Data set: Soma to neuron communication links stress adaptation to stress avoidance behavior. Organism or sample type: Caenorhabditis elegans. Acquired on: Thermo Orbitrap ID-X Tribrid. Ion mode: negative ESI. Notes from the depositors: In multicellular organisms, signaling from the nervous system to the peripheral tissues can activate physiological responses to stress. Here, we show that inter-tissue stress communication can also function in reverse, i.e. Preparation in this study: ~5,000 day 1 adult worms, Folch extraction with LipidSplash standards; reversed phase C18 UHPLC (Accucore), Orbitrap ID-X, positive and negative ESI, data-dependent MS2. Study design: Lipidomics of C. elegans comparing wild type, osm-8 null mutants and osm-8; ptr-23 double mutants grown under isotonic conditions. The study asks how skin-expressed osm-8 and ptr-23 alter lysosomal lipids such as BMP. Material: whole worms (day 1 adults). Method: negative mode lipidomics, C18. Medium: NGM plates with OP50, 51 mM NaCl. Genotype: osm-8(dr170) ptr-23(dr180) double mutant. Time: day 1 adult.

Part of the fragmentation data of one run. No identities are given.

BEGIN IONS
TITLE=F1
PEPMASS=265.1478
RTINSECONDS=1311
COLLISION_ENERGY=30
121.0294 100
265.1479 40
END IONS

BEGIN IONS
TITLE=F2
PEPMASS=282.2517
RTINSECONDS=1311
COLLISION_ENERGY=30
76.0394 7
84.0707 6
103.0018 7
282.2517 100
END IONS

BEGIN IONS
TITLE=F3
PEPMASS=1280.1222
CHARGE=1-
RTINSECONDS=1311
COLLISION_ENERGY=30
188.9471 79
349.2460 77
976.6354 81
1166.8738 100
END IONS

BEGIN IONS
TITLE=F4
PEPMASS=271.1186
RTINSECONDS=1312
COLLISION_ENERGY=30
211.8170 84
271.1206 100
END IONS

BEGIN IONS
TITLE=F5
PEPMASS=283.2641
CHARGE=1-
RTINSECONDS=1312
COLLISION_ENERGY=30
283.2642 100
283.3466 1
END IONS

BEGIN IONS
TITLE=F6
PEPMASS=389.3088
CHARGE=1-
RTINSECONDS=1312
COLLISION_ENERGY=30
59.0138 100
100.9340 1
END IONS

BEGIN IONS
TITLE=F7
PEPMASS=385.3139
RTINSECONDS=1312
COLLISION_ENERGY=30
76.7471 43
92.7005 43
97.5398 39
201.0653 47
369.2809 55
385.3155 100
END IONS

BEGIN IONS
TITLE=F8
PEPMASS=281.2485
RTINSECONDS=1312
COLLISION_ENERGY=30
116.9721 1
281.2486 100
END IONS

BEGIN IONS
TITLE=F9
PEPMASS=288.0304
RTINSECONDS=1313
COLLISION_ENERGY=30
59.0139 100
185.9626 2
203.9730 14
227.9731 16
228.9801 4
END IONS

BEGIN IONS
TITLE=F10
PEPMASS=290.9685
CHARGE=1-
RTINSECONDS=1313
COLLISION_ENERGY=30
59.0138 6
61.9882 100
62.0238 2
127.0010 2
184.9544 3
END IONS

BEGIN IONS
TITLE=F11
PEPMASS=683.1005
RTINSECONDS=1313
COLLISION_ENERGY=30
115.1503 93
244.1291 97
408.4623 99
529.2548 100
END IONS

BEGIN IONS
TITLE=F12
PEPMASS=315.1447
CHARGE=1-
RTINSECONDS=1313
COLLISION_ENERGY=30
59.0139 100
61.9882 63
197.2035 52
255.2357 83
266.0536 53
288.8214 59
END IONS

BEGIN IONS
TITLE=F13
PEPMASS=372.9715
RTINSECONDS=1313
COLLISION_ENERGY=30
59.0139 20
61.9883 100
132.0115 11
143.9913 37
246.2499 10
END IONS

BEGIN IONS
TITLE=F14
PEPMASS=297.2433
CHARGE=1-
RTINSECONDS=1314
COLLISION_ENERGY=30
121.0295 25
297.2437 100
END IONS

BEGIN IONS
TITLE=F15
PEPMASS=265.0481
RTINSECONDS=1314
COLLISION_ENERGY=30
96.9518 14
104.9293 14
121.0293 100
END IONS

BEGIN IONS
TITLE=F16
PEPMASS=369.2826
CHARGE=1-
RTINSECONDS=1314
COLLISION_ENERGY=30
59.0137 37
99.0088 39
134.0672 16
181.0468 16
184.9068 15
295.3385 14
369.2800 100
END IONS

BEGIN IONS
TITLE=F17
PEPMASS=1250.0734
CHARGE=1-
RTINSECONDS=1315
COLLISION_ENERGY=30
255.2329 99
256.2362 7
283.2642 100
284.2677 6
END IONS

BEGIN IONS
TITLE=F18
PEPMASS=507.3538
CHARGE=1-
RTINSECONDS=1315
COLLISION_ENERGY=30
59.0138 100
59.6691 23
59.8390 21
65.2110 23
74.6956 23
76.6954 20
317.3896 20
END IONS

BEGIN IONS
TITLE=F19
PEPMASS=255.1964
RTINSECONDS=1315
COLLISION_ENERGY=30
255.1627 1
255.2047 3
255.2328 100
255.2869 1
255.3035 1
END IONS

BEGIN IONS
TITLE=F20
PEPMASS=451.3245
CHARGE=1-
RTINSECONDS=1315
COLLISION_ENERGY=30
62.0874 9
65.9732 10
84.9928 11
121.0293 100
128.1008 9
150.0914 12
156.8377 11
254.8804 12
307.0026 11
372.3771 10
END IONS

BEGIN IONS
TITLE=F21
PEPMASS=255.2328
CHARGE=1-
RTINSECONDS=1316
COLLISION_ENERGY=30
255.1620 1
255.2036 3
255.2328 100
255.3040 1
END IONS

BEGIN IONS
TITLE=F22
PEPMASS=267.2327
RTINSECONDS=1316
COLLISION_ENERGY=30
168.0128 6
267.2327 100
END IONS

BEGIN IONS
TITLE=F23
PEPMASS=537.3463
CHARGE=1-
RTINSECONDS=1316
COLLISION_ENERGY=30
59.0139 100
192.0281 61
238.1769 52
477.3240 73
516.6768 48
END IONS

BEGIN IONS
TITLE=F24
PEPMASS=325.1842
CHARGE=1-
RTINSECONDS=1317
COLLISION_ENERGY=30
58.6262 17
61.9882 21
64.7666 14
67.6230 18
73.2469 18
97.2206 16
101.1261 15
169.6159 18
176.5341 16
325.1854 100
END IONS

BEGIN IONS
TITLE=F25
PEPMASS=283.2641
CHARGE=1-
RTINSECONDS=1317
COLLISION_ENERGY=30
283.1827 1
283.2642 100
283.3300 1
283.3463 1
END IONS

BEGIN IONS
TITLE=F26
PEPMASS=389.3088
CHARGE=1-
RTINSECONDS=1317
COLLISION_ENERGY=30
59.0138 100
END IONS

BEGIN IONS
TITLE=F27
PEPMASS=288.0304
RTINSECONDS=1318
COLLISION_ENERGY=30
59.0139 100
185.9626 3
203.9729 14
227.9730 16
228.9806 4
END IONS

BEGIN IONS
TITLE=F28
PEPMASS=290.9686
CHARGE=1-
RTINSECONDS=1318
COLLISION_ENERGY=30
59.0139 8
61.9882 100
77.0051 2
184.9541 3
END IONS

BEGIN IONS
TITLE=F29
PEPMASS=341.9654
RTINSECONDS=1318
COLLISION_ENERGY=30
61.9883 30
68.9029 13
68.9955 20
97.0078 11
112.9855 100
173.0542 10
324.3223 10
END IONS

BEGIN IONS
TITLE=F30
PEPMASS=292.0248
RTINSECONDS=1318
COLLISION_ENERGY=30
59.0138 23
59.0708 13
61.9884 100
65.9127 13
77.9211 14
104.0993 13
193.1609 31
221.1834 13
232.9764 16
248.2032 43
END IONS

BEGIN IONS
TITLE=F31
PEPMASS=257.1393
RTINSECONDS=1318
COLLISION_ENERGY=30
63.0711 96
122.8340 100
225.8528 98
END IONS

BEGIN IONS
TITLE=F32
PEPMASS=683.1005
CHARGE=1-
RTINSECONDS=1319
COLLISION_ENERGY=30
89.5090 71
92.8086 91
110.3348 100
120.8864 73
158.7805 75
193.2627 75
221.4964 80
293.7565 89
344.7780 79
END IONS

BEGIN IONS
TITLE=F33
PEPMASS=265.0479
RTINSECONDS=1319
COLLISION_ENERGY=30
98.1158 10
121.0293 100
177.0475 10
END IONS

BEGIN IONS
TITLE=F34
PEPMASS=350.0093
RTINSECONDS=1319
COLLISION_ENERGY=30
59.0139 41
61.9884 14
87.9604 15
121.0294 100
END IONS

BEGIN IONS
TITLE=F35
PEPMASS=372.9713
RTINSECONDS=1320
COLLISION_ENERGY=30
61.9882 100
97.9009 11
141.0176 10
143.9914 29
158.9840 11
258.2742 10
337.2484 10
366.2911 13
END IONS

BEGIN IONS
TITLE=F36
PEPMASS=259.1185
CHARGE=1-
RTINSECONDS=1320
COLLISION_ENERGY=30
87.0087 72
121.0295 100
259.1170 77
END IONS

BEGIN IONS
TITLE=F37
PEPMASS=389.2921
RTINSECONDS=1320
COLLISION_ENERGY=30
59.0138 100
100.9335 1
END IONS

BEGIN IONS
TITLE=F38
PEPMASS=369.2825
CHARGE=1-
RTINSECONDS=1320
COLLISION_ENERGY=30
55.0458 15
59.0140 47
61.9880 15
99.0088 21
265.7620 15
369.2826 100
END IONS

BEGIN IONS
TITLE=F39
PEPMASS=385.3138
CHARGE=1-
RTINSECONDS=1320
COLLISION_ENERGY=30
52.9813 45
59.0140 44
59.9319 50
80.1155 47
91.0231 58
369.2835 90
385.3123 100
END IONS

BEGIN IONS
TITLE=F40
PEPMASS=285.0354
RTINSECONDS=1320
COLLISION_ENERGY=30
59.0137 25
121.0292 100
203.0333 32
218.9320 10
END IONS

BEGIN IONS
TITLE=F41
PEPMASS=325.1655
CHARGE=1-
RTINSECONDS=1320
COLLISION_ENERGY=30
69.3114 100
END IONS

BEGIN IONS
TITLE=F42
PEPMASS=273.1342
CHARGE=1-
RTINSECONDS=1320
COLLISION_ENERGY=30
86.5301 49
104.6523 45
167.3739 47
246.1557 44
273.1366 100
END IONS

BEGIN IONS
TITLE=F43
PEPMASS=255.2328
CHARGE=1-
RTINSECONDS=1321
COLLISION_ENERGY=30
255.1619 1
255.2044 3
255.2328 100
255.3036 1
END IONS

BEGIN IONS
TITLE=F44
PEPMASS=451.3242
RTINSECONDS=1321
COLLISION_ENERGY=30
64.0923 9
121.0293 100
147.6652 11
END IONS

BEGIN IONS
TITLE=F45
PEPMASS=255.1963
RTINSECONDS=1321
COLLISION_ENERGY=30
255.2039 3
255.2328 100
END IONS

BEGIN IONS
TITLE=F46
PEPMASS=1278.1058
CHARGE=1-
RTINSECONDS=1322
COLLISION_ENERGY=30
156.1142 10
255.2336 37
279.1092 8
283.2643 100
374.8624 8
576.9708 11
866.4614 10
END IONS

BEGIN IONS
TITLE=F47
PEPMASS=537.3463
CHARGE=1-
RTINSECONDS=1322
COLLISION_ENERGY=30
59.0139 100
65.9057 38
179.1536 42
431.2120 38
END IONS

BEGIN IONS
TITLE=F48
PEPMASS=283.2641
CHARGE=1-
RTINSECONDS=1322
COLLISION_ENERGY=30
283.2642 100
283.3470 1
END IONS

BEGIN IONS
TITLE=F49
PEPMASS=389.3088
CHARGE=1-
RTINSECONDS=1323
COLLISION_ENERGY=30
59.0138 100
END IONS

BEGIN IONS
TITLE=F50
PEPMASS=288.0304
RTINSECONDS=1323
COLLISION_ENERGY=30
59.0139 100
185.9624 3
203.9730 14
227.9731 16
228.9805 4
END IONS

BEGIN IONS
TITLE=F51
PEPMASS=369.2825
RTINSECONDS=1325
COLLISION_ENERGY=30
59.0140 40
73.1025 17
99.0090 41
335.3810 21
369.2831 100
END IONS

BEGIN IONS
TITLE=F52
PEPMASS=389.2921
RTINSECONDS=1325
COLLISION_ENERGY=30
59.0138 100
END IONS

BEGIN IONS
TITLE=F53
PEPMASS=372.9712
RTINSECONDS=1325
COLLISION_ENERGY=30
59.0139 25
61.9882 100
143.9916 27
224.1875 13
365.0565 12
END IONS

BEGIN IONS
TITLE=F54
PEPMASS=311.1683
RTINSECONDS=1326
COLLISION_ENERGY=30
180.0957 26
211.9222 25
223.2070 67
267.1977 54
311.1696 100
END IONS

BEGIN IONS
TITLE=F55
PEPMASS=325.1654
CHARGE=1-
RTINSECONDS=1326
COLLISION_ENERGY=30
91.9720 94
95.1216 100
END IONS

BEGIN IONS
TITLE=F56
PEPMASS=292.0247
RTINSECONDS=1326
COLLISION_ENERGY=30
52.0580 13
59.0139 37
61.9883 100
123.9609 13
193.1606 27
232.9761 14
248.2036 40
END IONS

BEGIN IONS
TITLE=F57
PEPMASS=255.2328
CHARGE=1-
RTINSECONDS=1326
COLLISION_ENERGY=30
255.1620 1
255.2329 100
255.3032 1
END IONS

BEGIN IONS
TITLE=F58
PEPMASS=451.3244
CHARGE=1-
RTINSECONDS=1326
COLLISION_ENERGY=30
105.0439 10
121.0296 100
135.0479 10
196.0507 10
END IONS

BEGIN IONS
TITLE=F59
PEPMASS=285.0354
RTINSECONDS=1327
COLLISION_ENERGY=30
59.0138 56
121.0294 100
203.0323 25
END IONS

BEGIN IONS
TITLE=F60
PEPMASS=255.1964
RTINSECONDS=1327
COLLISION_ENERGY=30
255.2042 3
255.2328 100
END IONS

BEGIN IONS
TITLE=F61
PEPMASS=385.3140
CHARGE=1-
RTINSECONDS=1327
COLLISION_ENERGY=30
59.0144 59
193.5793 45
199.2937 45
287.5268 54
369.2843 100
385.3131 82
END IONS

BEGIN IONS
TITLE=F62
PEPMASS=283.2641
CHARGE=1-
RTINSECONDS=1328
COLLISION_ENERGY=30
283.2642 100
283.3282 1
283.3468 1
END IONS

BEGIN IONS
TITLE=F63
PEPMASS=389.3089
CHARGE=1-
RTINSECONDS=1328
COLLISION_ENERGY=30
59.0138 100
END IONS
